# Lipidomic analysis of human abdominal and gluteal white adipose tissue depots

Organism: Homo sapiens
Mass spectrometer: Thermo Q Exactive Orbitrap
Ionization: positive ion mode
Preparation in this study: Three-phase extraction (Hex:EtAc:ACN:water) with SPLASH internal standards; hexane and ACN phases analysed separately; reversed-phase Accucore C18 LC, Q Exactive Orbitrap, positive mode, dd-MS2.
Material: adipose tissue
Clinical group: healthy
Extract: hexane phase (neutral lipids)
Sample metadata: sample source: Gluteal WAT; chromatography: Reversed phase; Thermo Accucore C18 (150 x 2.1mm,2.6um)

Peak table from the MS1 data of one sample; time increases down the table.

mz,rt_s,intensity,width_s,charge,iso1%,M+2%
586.5417,491,5.9e4,13,-,-,-
497.3613,494,3.1e5,35,1,30,-
419.2479,496,1.3e5,357,-,-,-
452.2346,496,5.6e4,16,-,-,-
549.4883,496,5.6e4,24,-,-,-
371.3275,499,6.3e4,67,-,-,-
628.4981,499,5.8e4,13,-,-,-
576.4667,502,3.8e5,21,1,40,-
569.3647,502,2.2e5,24,1,37,-
592.4612,502,7.7e4,11,-,-,-
569.3861,504,3.7e5,16,1,29,-
450.3469,504,3.3e5,11,-,-,-
564.4304,504,3.1e5,16,1,29,-
428.3653,504,2.3e5,11,-,-,-
427.3580,504,1.4e5,11,-,-,-
638.4722,504,6.6e4,48,-,-,-
424.2030,504,5.7e4,56,-,-,-
933.7765,507,9.3e5,11,1,60,22
978.8348,507,2.3e5,11,-,-,-
971.7323,507,1.8e5,11,-,-,-
1192.8043,507,1.8e5,8,-,-,-
585.3595,507,9.5e4,11,-,-,-
879.7475,507,8.5e4,24,-,-,-
346.8807,507,7.0e4,163,-,-,-
485.3616,507,6.6e4,19,-,-,-
905.7649,507,6.1e4,64,-,-,-
395.3317,512,2.9e5,11,-,-,-
948.7873,512,1.3e5,11,-,-,-
453.8622,512,8.3e4,195,-,-,-
349.0606,512,7.4e4,27,-,-,-
386.8785,515,5.7e4,62,-,-,-
494.5670,518,1.9e5,24,1,34,-
616.4606,518,5.4e4,19,-,-,-
698.4995,520,9.1e4,11,-,-,-
429.1228,520,5.6e4,67,-,-,-
513.3888,523,6.1e4,78,-,-,-
776.6416,523,5.5e4,43,-,-,-
294.8790,523,5.3e4,35,-,-,-
409.3110,526,3.2e5,11,-,-,-
351.0998,526,1.9e5,208,-,-,-
511.3775,526,8.2e4,24,-,-,-
645.4679,526,6.0e4,49,-,-,-
889.7695,526,5.9e4,86,-,-,-
391.1078,526,5.6e4,38,-,-,-
768.6354,526,5.2e4,22,-,-,-
422.3425,528,2.7e5,11,-,-,-
642.5323,528,6.5e4,30,-,-,-
510.3915,531,6.4e4,30,-,-,-
291.1956,531,6.2e4,91,-,-,-
514.8780,531,5.6e4,56,-,-,-
259.9161,531,5.5e4,27,-,-,-
516.3905,531,5.1e4,35,-,-,-
438.3478,534,5.8e5,14,-,-,-
416.3639,534,3.8e5,11,-,-,-
336.1292,534,1.2e5,200,-,-,-
439.8726,534,5.6e4,22,-,-,-
651.3362,534,5.4e4,46,-,-,-
469.3663,537,2.9e5,14,-,-,-
447.3843,537,1.2e5,27,-,-,-
528.4272,537,6.4e4,30,-,-,-
586.5423,537,6.1e4,32,-,-,-
560.8728,537,5.8e4,27,-,-,-
834.7562,537,5.7e4,19,-,-,-
270.2148,537,5.4e4,19,-,-,-
499.0799,537,5.0e4,40,-,-,-
383.3314,539,1.2e5,46,-,-,-
317.1154,539,7.2e4,153,-,-,-
578.5232,539,5.4e4,19,-,-,-
924.2714,542,7.6e5,13,1,92,81
507.1389,542,8.0e4,182,-,-,-
349.0606,542,5.9e4,40,-,-,-
607.3922,545,3.5e5,8,-,-,-
837.7381,545,6.5e4,54,-,-,-
481.2848,545,6.3e4,27,-,-,-
452.2345,545,6.1e4,46,-,-,-
741.6440,545,5.2e4,27,-,-,-
449.3613,547,6.8e4,35,-,-,-
391.8299,547,5.4e4,27,-,-,-
342.8692,547,5.4e4,22,-,-,-
586.4390,550,3.1e5,11,-,-,-
470.3513,553,5.9e4,24,-,-,-
370.2957,553,5.3e4,38,-,-,-
640.5883,556,2.5e5,27,1,50,-
284.9106,556,5.7e4,30,-,-,-
647.4233,558,6.6e5,8,1,47,-
355.2846,558,6.6e5,24,1,21,-
738.5232,558,4.2e5,8,-,-,-
710.4919,558,3.3e5,8,-,-,-
383.3161,558,2.3e5,19,-,-,-
558.4737,558,2.1e5,21,1,38,-
503.4114,558,6.9e4,27,-,-,-
525.3929,558,5.9e4,16,-,-,-
700.2353,561,1.3e6,13,1,65,48
547.4005,561,7.8e5,11,1,33,-
569.3823,561,6.0e5,11,1,33,-
592.4583,561,1.9e5,13,-,-,-
417.3465,561,6.8e4,91,-,-,-
559.4343,564,1.1e5,19,-,-,-
307.1906,564,6.9e4,51,-,-,-
500.3957,564,6.6e4,83,-,-,-
